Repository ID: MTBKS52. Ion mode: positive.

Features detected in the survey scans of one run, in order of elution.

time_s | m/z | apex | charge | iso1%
810 | 141.966 | 8.4e1 | - | -
810 | 158.009 | 1.4e1 | - | -
811 | 165.984 | 2.8e1 | - | -
811 | 113.963 | 2.4e1 | - | -
811 | 315.909 | 5.4e0 | - | -
812 | 144.988 | 2.5e1 | - | -
813 | 140.999 | 6.1e1 | - | -
813 | 512.507 | 1.1e1 | - | -
813 | 178.984 | 1.0e1 | - | -
813 | 101.085 | 1.6e1 | - | -
813 | 560.505 | 9.1e0 | - | -
814 | 126.974 | 1.2e1 | - | -
814 | 108.024 | 1.3e1 | - | -
815 | 143.964 | 7.3e1 | - | -
815 | 140.948 | 2.1e1 | - | -
815 | 185.989 | 1.4e1 | - | -
815 | 110.019 | 7.0e1 | - | -
816 | 282.915 | 1.9e1 | - | -
816 | 256.906 | 1.3e1 | - | -
817 | 149.949 | 9.4e0 | - | -
817 | 111.972 | 7.7e0 | - | -
817 | 102.025 | 1.1e1 | - | -
818 | 241.884 | 2.9e1 | - | -
818 | 100.019 | 2.2e1 | - | -
819 | 140.953 | 2.1e1 | - | -
820 | 113.019 | 4.1e1 | - | -
820 | 137.963 | 1.5e1 | - | -
820 | 159.977 | 9.3e0 | - | -
821 | 101.072 | 2.9e1 | - | -
821 | 110.516 | 1.1e1 | - | -
821 | 154.975 | 5.5e1 | - | -
821 | 195.991 | 3.7e1 | - | -
821 | 114.015 | 1.3e1 | - | -
821 | 715.194 | 5.1e0 | - | -
821 | 258.924 | 4.1e0 | - | -
822 | 839.644 | 5.3e0 | - | -
822 | 110.021 | 7.0e1 | - | -
822 | 115.961 | 1.0e1 | - | -
823 | 112.518 | 4.7e1 | - | -
823 | 639.151 | 9.1e0 | - | -
823 | 109.519 | 7.1e0 | - | -
824 | 101.073 | 3.6e1 | - | -
825 | 286.923 | 1.9e1 | - | -
825 | 412.388 | 8.1e0 | - | -
826 | 102.088 | 6.9e0 | - | -
827 | 115.969 | 1.7e1 | - | -
827 | 186.983 | 8.9e1 | - | -
827 | 100.510 | 7.4e1 | - | -
828 | 140.956 | 2.3e1 | - | -
828 | 130.974 | 9.1e0 | - | -
828 | 113.015 | 5.4e1 | - | -
828 | 452.413 | 1.7e1 | - | -
828 | 634.601 | 1.1e1 | - | -
828 | 796.527 | 8.1e0 | - | -
829 | 101.514 | 1.6e1 | - | -
830 | 795.534 | 1.6e1 | - | -
830 | 142.956 | 8.0e0 | - | -
830 | 466.442 | 1.5e1 | - | -
830 | 356.280 | 5.1e0 | - | -
831 | 114.016 | 1.2e1 | - | -
831 | 385.292 | 1.0e1 | - | -
832 | 142.994 | 2.6e1 | - | -
832 | 514.430 | 8.8e0 | - | -
832 | 138.992 | 7.0e0 | - | -
832 | 108.023 | 1.5e1 | - | -
833 | 141.970 | 8.1e1 | - | -
833 | 110.017 | 6.2e1 | - | -
833 | 636.598 | 1.2e1 | - | -
834 | 165.994 | 2.4e1 | - | -
834 | 592.561 | 1.8e1 | - | -
834 | 128.952 | 1.2e1 | - | -
834 | 429.315 | 1.6e1 | - | -
834 | 648.575 | 7.1e0 | - | -
835 | 110.022 | 6.0e1 | - | -
836 | 185.994 | 2.2e1 | - | -
836 | 552.537 | 1.7e1 | - | -
836 | 188.991 | 1.3e1 | - | -
836 | 111.919 | 5.1e0 | - | -
837 | 113.017 | 5.3e1 | - | -
837 | 538.534 | 1.9e1 | - | -
837 | 590.640 | 1.2e1 | - | -
838 | 145.954 | 2.7e1 | - | -
838 | 619.439 | 2.2e1 | - | -
838 | 632.622 | 1.3e1 | - | -
838 | 158.968 | 4.4e1 | - | -
839 | 110.020 | 6.1e1 | - | -
839 | 101.510 | 1.3e1 | - | -
839 | 102.033 | 8.3e0 | - | -
840 | 100.511 | 6.7e1 | - | -
840 | 140.957 | 1.4e1 | - | -
840 | 467.442 | 1.0e1 | - | -
840 | 660.630 | 1.1e1 | - | -
841 | 552.552 | 2.3e1 | - | -
841 | 466.448 | 2.0e1 | - | -
841 | 108.021 | 1.1e1 | - | -
841 | 606.562 | 1.4e1 | - | -
841 | 302.902 | 9.1e0 | - | -
842 | 141.967 | 7.2e1 | - | -
842 | 540.534 | 1.6e1 | - | -
842 | 142.999 | 1.8e1 | - | -
843 | 284.907 | 3.6e1 | - | -
843 | 568.587 | 2.2e1 | - | -
843 | 158.966 | 4.1e1 | - | -
843 | 224.989 | 2.9e1 | - | -
843 | 286.898 | 1.6e1 | - | -
844 | 111.525 | 7.2e1 | - | -
844 | 114.021 | 1.7e1 | - | -
844 | 408.353 | 8.1e0 | - | -
845 | 139.994 | 6.2e1 | - | -
845 | 137.969 | 1.6e1 | - | -
847 | 592.572 | 2.3e1 | - | -
847 | 485.108 | 1.5e1 | - | -
847 | 142.994 | 2.4e1 | - | -
847 | 610.599 | 1.2e1 | - | -
848 | 112.520 | 5.6e1 | - | -
848 | 141.987 | 3.4e1 | - | -
848 | 619.421 | 1.8e1 | - | -
849 | 139.987 | 5.1e1 | - | -
849 | 522.504 | 2.2e1 | - | -
849 | 243.882 | 3.3e1 | - | -
849 | 596.589 | 2.1e1 | - | -
850 | 100.011 | 1.7e1 | - | -
850 | 592.586 | 2.4e1 | - | -
850 | 581.614 | 1.0e1 | - | -
851 | 143.961 | 6.5e1 | - | -
851 | 110.020 | 6.1e1 | - | -
852 | 186.978 | 8.5e1 | - | -
852 | 621.609 | 1.3e1 | - | -
853 | 604.565 | 2.1e1 | - | -
853 | 456.456 | 1.4e1 | - | -
853 | 111.524 | 8.1e1 | - | -
853 | 140.996 | 5.3e1 | - | -
853 | 243.882 | 3.1e1 | - | -
853 | 195.989 | 2.2e1 | - | -
854 | 224.993 | 3.5e1 | - | -
854 | 550.519 | 2.8e1 | - | -
854 | 582.615 | 2.6e1 | - | -
854 | 646.642 | 1.6e1 | - | -
854 | 548.514 | 1.3e1 | - | -
854 | 101.014 | 9.1e0 | - | -
855 | 241.887 | 3.6e1 | - | -
855 | 100.015 | 2.4e1 | - | -
855 | 137.968 | 1.6e1 | - | -
855 | 664.618 | 1.0e1 | - | -
856 | 507.485 | 1.5e1 | - | -
856 | 145.964 | 3.3e1 | - | -
856 | 594.582 | 2.4e1 | - | -
856 | 113.976 | 1.4e1 | - | -
857 | 139.993 | 6.8e1 | - | -
857 | 110.021 | 6.2e1 | - | -
857 | 154.976 | 4.4e1 | - | -
857 | 508.542 | 1.6e1 | - | -
858 | 112.518 | 4.6e1 | - | -
858 | 487.357 | 3.6e1 | - | -
858 | 101.069 | 3.6e1 | - | -
858 | 536.533 | 2.8e1 | - | -
859 | 711.475 | 2.0e1 | - | -
859 | 541.525 | 1.5e1 | - | -
859 | 458.452 | 8.1e0 | - | -
860 | 478.449 | 3.4e1 | - | -
860 | 619.575 | 1.6e1 | - | -
861 | 113.961 | 1.4e1 | - | -
861 | 188.979 | 1.3e1 | - | -
862 | 243.899 | 3.8e1 | - | -
862 | 165.994 | 2.2e1 | - | -
862 | 666.666 | 1.3e1 | - | -
862 | 584.491 | 9.1e0 | - | -
862 | 142.991 | 2.7e1 | - | -
863 | 139.989 | 6.7e1 | - | -
863 | 684.646 | 9.0e0 | - | -
863 | 113.521 | 7.9e0 | - | -
863 | 450.405 | 1.9e1 | - | -
863 | 140.958 | 1.7e1 | - | -
864 | 113.019 | 5.3e1 | - | -
864 | 644.576 | 1.5e1 | - | -
864 | 469.454 | 1.3e1 | - | -
864 | 500.497 | 1.2e1 | - | -
864 | 651.641 | 8.3e0 | - | -
865 | 143.961 | 7.2e1 | - | -
865 | 485.507 | 7.1e0 | - | -
865 | 224.998 | 3.3e1 | - | -
865 | 492.451 | 3.2e1 | - | -
865 | 511.493 | 1.6e1 | - | -
865 | 427.274 | 1.3e1 | - | -
866 | 101.076 | 3.8e1 | - | -
866 | 101.513 | 1.0e1 | - | -
866 | 610.607 | 1.8e1 | - | -
867 | 160.975 | 7.1e0 | - | -
867 | 672.675 | 1.3e1 | - | -
868 | 115.975 | 1.1e1 | - | -
868 | 243.885 | 3.2e1 | - | -
868 | 578.575 | 2.8e1 | - | -
868 | 618.587 | 2.3e1 | - | -
869 | 100.013 | 1.9e1 | - | -
869 | 537.468 | 9.1e0 | - | -
870 | 614.571 | 1.8e1 | - | -
870 | 652.632 | 1.7e1 | - | -
870 | 141.001 | 5.2e1 | - | -
870 | 548.526 | 2.7e1 | - | -
870 | 610.616 | 2.4e1 | - | -
871 | 112.521 | 4.9e1 | - | -
871 | 647.636 | 1.6e1 | - | -
871 | 704.656 | 6.1e0 | - | -
871 | 594.600 | 3.5e1 | - | -
872 | 644.583 | 1.7e1 | - | -
872 | 140.958 | 1.2e1 | - | -
872 | 524.519 | 3.1e1 | - | -
873 | 554.538 | 2.6e1 | - | -
873 | 101.073 | 5.2e1 | - | -
873 | 552.545 | 4.8e1 | - | -
873 | 542.568 | 1.9e1 | - | -
873 | 674.663 | 1.4e1 | - | -
874 | 165.977 | 1.3e1 | - | -
874 | 562.532 | 3.2e1 | - | -
874 | 660.648 | 2.5e1 | - | -
874 | 531.440 | 2.3e1 | - | -
875 | 608.649 | 3.2e1 | - | -
875 | 286.912 | 2.6e1 | - | -
875 | 564.544 | 4.0e1 | - | -
875 | 100.011 | 1.9e1 | - | -
875 | 115.960 | 1.1e1 | - | -
876 | 578.546 | 5.9e1 | - | -
876 | 141.993 | 2.6e1 | - | -
876 | 523.547 | 1.5e1 | - | -
876 | 188.973 | 1.3e1 | - | -
876 | 927.277 | 8.1e0 | - | -
877 | 551.532 | 2.4e1 | - | -
877 | 144.985 | 2.1e1 | - | -
877 | 674.641 | 2.0e1 | - | -
877 | 665.654 | 1.7e1 | - | -
877 | 476.424 | 1.6e1 | - | -
877 | 457.315 | 1.3e1 | - | -
878 | 145.957 | 3.7e1 | - | -
878 | 469.454 | 1.8e1 | - | -
878 | 605.575 | 1.6e1 | - | -
878 | 617.406 | 9.3e0 | - | -
878 | 472.464 | 7.8e0 | - | -
878 | 243.880 | 3.2e1 | - | -
879 | 484.485 | 3.1e1 | - | -
879 | 142.991 | 2.4e1 | - | -
879 | 579.546 | 2.7e1 | - | -
880 | 284.915 | 4.2e1 | - | -
880 | 146.998 | 1.0e1 | - | -
880 | 492.453 | 5.1e1 | - | -
881 | 526.526 | 3.5e1 | - | -
881 | 630.609 | 2.7e1 | - | -
881 | 672.636 | 1.9e1 | - | -
881 | 480.463 | 5.3e1 | - | -
881 | 546.503 | 3.8e1 | - | -
881 | 648.655 | 3.2e1 | - | -
882 | 243.886 | 3.4e1 | - | -
883 | 510.499 | 5.3e1 | - | -
883 | 383.193 | 3.7e1 | - | -
883 | 100.009 | 2.0e1 | - | -
883 | 647.625 | 1.6e1 | - | -
883 | 497.459 | 1.0e1 | - | -
884 | 143.961 | 6.1e1 | - | -
884 | 101.075 | 5.0e1 | - | -
884 | 660.641 | 3.1e1 | - | -
885 | 145.957 | 3.4e1 | - | -
885 | 558.493 | 3.1e1 | - | -
885 | 523.516 | 2.5e1 | - | -
885 | 188.977 | 1.5e1 | - | -
886 | 552.539 | 5.4e1 | - | -
886 | 284.915 | 4.3e1 | - | -
887 | 688.671 | 2.4e1 | - | -
887 | 525.516 | 2.2e1 | - | -
888 | 574.520 | 4.5e1 | - | -
888 | 562.525 | 5.1e1 | - | -
888 | 604.553 | 3.7e1 | - | -
888 | 514.518 | 2.4e1 | - | -
888 | 609.580 | 1.5e1 | - | -
889 | 496.489 | 6.5e1 | - | -
889 | 566.549 | 5.4e1 | - | -
889 | 498.502 | 4.6e1 | - | -
889 | 101.511 | 1.7e1 | - | -
889 | 113.961 | 1.6e1 | - | -
889 | 506.467 | 6.1e1 | - | -
889 | 512.513 | 4.4e1 | - | -
889 | 588.546 | 4.0e1 | - | -
889 | 413.281 | 1.9e1 | - | -
890 | 544.494 | 3.9e1 | - | -
890 | 565.525 | 2.8e1 | - | -
890 | 183.959 | 1.8e1 | - | -
891 | 568.581 | 5.3e1 | - | -
891 | 560.527 | 5.2e1 | - | -
891 | 508.501 | 6.9e1 | - | -
891 | 100.018 | 2.9e1 | - | -
892 | 549.512 | 2.5e1 | - | -
892 | 141.959 | 6.6e1 | - | -
893 | 522.506 | 8.5e1 | - | -
893 | 660.621 | 2.9e1 | - | -
893 | 154.966 | 2.4e1 | - | -
893 | 183.966 | 2.7e1 | - | -
894 | 534.495 | 8.3e1 | - | -
894 | 492.460 | 4.8e1 | - | -
894 | 530.481 | 3.2e1 | - | -
894 | 623.655 | 2.2e1 | - | -
895 | 662.628 | 2.7e1 | - | -
895 | 243.912 | 2.6e1 | - | -
895 | 454.465 | 2.2e1 | - | -
895 | 524.527 | 7.8e1 | - | -
896 | 580.571 | 5.2e1 | - | -
896 | 687.635 | 1.4e1 | - | -
896 | 137.967 | 1.2e1 | - | -
896 | 508.493 | 8.4e1 | - | -
896 | 520.497 | 6.6e1 | - | -
896 | 109.524 | 1.2e1 | - | -
897 | 612.591 | 2.2e1 | - | -
897 | 225.993 | 1.1e1 | - | -
897 | 112.520 | 8.6e1 | - | -
898 | 617.580 | 2.6e1 | - | -
898 | 113.969 | 2.6e1 | - | -
898 | 513.516 | 2.2e1 | - | -
898 | 545.506 | 1.9e1 | - | -
899 | 550.536 | 7.5e1 | - | -
899 | 606.595 | 6.5e1 | - | -
899 | 624.640 | 5.1e1 | - | -
899 | 647.584 | 2.5e1 | - | -
899 | 651.670 | 2.6e1 | - | -
900 | 146.986 | 2.9e1 | - | -
900 | 780.543 | 2.8e1 | - | -
900 | 115.964 | 2.2e1 | - | -
900 | 506.475 | 6.9e1 | - | -
900 | 648.628 | 4.4e1 | - | -
900 | 558.499 | 4.1e1 | - | -
901 | 142.996 | 3.8e1 | - | -
901 | 650.635 | 5.4e1 | - | -
901 | 470.472 | 4.0e1 | - | -
901 | 114.022 | 2.9e1 | - | -
901 | 665.689 | 1.8e1 | - | -
902 | 686.684 | 2.7e1 | - | -
902 | 131.534 | 1.5e1 | - | -
902 | 586.532 | 5.9e1 | - | -
902 | 692.655 | 2.2e1 | - | -
902 | 668.613 | 2.2e1 | - | -
903 | 574.543 | 7.1e1 | - | -
903 | 595.610 | 4.3e1 | - | -
903 | 633.599 | 3.6e1 | - | -
903 | 593.627 | 2.8e1 | - | -
903 | 144.986 | 7.7e1 | - | -
903 | 509.494 | 4.9e1 | - | -
904 | 546.498 | 7.1e1 | - | -
904 | 494.472 | 6.8e1 | - | -
904 | 183.964 | 3.0e1 | - | -
904 | 588.534 | 4.7e1 | - | -
904 | 495.460 | 3.4e1 | - | -
905 | 608.613 | 9.1e1 | - | -
905 | 100.013 | 6.8e1 | - | -
905 | 618.603 | 6.7e1 | - | -
905 | 646.622 | 6.1e1 | - | -
905 | 113.521 | 2.8e1 | - | -
905 | 537.568 | 2.8e1 | - | -
906 | 113.968 | 3.4e1 | - | -
906 | 546.508 | 6.2e1 | - | -
906 | 103.955 | 1.3e1 | - | -
907 | 637.644 | 4.2e1 | - | -
907 | 704.695 | 2.7e1 | - | -
908 | 541.509 | 2.0e1 | - | -
909 | 696.638 | 1.9e1 | - | -
909 | 518.466 | 5.6e1 | - | -
909 | 114.019 | 3.4e1 | - | -
910 | 480.451 | 6.6e1 | - | -
910 | 101.510 | 4.5e1 | - | -
910 | 466.415 | 3.3e1 | - | -
910 | 634.628 | 7.6e1 | - | -
910 | 553.554 | 5.7e1 | - | -
910 | 146.984 | 4.7e1 | - | -
910 | 642.610 | 3.5e1 | - | -
910 | 499.506 | 3.4e1 | - | -
910 | 111.279 | 3.0e1 | - | -
911 | 540.548 | 8.9e1 | - | -
911 | 551.537 | 4.6e1 | - | -
912 | 520.489 | 8.5e1 | - | -
912 | 496.496 | 8.5e1 | - | -
912 | 526.536 | 7.6e1 | - | -
912 | 570.562 | 6.7e1 | - | -
912 | 588.555 | 7.4e1 | - | -
912 | 470.472 | 4.0e1 | - | -
913 | 498.504 | 6.9e1 | - | -
913 | 113.964 | 4.0e1 | - | -
913 | 481.477 | 2.7e1 | - | -
913 | 491.444 | 1.7e1 | - | -
913 | 515.335 | 4.0e1 | - | -
914 | 610.623 | 7.1e1 | - | -
914 | 471.335 | 5.8e1 | - | -
914 | 224.993 | 4.5e1 | - | -
914 | 593.548 | 4.1e1 | - | -
914 | 505.479 | 2.7e1 | - | -
914 | 627.612 | 2.0e1 | - | -
914 | 646.625 | 5.8e1 | - | -
914 | 468.452 | 4.2e1 | - | -
914 | 114.018 | 3.8e1 | - | -
915 | 726.677 | 1.9e1 | - | -
915 | 537.510 | 6.9e1 | - | -
915 | 146.985 | 5.1e1 | - | -
915 | 492.464 | 5.0e1 | - | -
915 | 521.491 | 4.6e1 | - | -
916 | 563.522 | 5.7e1 | - | -
916 | 519.511 | 2.6e1 | - | -
